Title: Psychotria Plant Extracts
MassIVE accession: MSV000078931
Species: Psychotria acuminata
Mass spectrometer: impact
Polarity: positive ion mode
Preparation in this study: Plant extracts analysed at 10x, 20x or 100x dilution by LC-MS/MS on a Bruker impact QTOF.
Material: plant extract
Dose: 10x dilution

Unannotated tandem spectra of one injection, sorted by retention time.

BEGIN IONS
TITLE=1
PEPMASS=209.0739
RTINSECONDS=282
108.0487 8
108.9575 8
111.0441 7
127.0545 15
128.0551 21
129.0750 8
134.0860 8
139.0372 9
149.0565 8
152.0455 13
153.0558 8
153.9016 10
154.0656 100
155.0687 15
160.0303 8
179.0573 17
181.0777 46
199.0860 10
END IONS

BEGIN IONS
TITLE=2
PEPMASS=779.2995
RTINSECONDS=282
98.9758 2
199.0954 3
221.0799 3
227.0821 3
239.0877 12
267.0039 3
333.9643 3
383.1292 5
384.1312 3
385.1360 3
399.1343 3
401.1414 100
402.1429 16
403.1485 5
417.0614 2
417.1136 3
693.9909 4
774.3668 2
END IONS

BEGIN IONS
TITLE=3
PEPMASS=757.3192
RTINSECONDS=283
135.0784 23
153.0916 15
160.1993 11
180.0418 12
181.0868 40
199.0187 16
199.0980 100
200.1022 35
209.0710 35
217.1057 14
227.0811 35
239.0894 18
249.0659 17
260.0998 11
262.0228 12
319.1035 12
401.1400 18
421.1039 11
END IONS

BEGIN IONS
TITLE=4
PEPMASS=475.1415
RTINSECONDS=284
108.0489 6
112.1123 8
136.0755 7
147.0444 8
163.0378 13
180.0845 9
181.0768 6
185.0676 8
205.0742 28
235.0153 7
246.0590 7
246.1214 7
247.0872 6
248.7261 8
249.0625 100
250.0688 23
257.0658 7
385.1211 7
END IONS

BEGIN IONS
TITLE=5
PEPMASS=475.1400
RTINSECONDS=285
136.0477 10
145.0289 9
172.1377 8
205.0784 27
206.0341 11
206.0819 11
207.1097 8
208.7657 8
209.0677 12
227.0815 15
232.1107 8
240.0644 9
249.0640 100
250.0659 24
251.0828 8
253.0451 10
271.0065 8
347.0833 8
END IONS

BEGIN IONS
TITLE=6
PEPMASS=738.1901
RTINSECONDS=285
112.0618 12
112.1102 11
134.0655 11
149.9231 11
181.0734 19
182.0772 10
199.0848 34
209.0680 94
210.0802 10
227.0807 100
228.0843 44
272.0461 10
327.0938 12
369.1210 12
383.1280 10
443.1500 11
515.2321 11
720.2418 11
END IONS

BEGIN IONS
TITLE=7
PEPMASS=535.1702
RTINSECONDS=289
97.0307 14
103.0409 25
109.0651 19
127.0387 67
145.0493 21
149.0582 29
151.0386 100
151.0741 16
152.0461 21
161.0587 13
163.0585 13
165.0612 15
177.0552 39
179.0705 33
193.0506 36
195.0640 20
197.0821 17
281.0976 41
END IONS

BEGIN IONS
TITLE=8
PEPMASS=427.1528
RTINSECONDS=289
165.0539 28
181.0747 26
206.0855 31
232.0948 31
233.1065 45
247.1204 39
259.0837 52
261.0681 26
275.1185 26
276.1182 26
289.0972 47
331.1067 75
332.1126 33
349.1173 36
363.1342 100
391.1284 46
396.1216 39
409.1347 38
END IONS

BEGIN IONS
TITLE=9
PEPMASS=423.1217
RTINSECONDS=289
180.0703 16
181.0776 56
217.0731 16
233.1071 19
243.0883 49
244.0964 16
262.0872 19
271.0864 41
272.0940 22
303.1058 17
331.1094 23
345.0887 19
363.1322 25
377.1133 62
395.1223 100
396.1271 44
399.1550 20
405.1133 23
END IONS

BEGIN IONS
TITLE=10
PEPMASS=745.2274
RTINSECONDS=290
177.0549 15
278.1029 21
291.1104 25
304.1145 19
306.1266 16
307.1255 16
310.0905 15
359.1016 30
360.1052 34
363.1255 18
363.1418 16
374.1311 18
377.1145 33
391.1273 28
392.1340 36
571.1740 19
699.2224 16
745.2213 100
END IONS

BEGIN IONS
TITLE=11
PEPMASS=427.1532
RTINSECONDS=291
180.0706 63
181.0777 40
182.0839 33
226.0710 44
233.1066 48
259.0880 48
275.1160 34
279.1089 31
289.0959 30
303.1115 57
331.1044 100
332.1113 30
349.1188 51
359.0995 43
363.1322 85
391.1284 45
399.1547 32
409.1374 40
END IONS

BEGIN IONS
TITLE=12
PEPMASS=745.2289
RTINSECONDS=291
291.1155 23
304.1187 19
305.1260 21
315.1101 14
323.1025 13
347.1361 18
355.1650 13
359.1038 15
360.1086 18
363.1295 20
364.1332 14
377.1113 22
378.1223 17
392.1344 15
495.1444 20
643.1944 14
699.2070 18
745.2209 100
END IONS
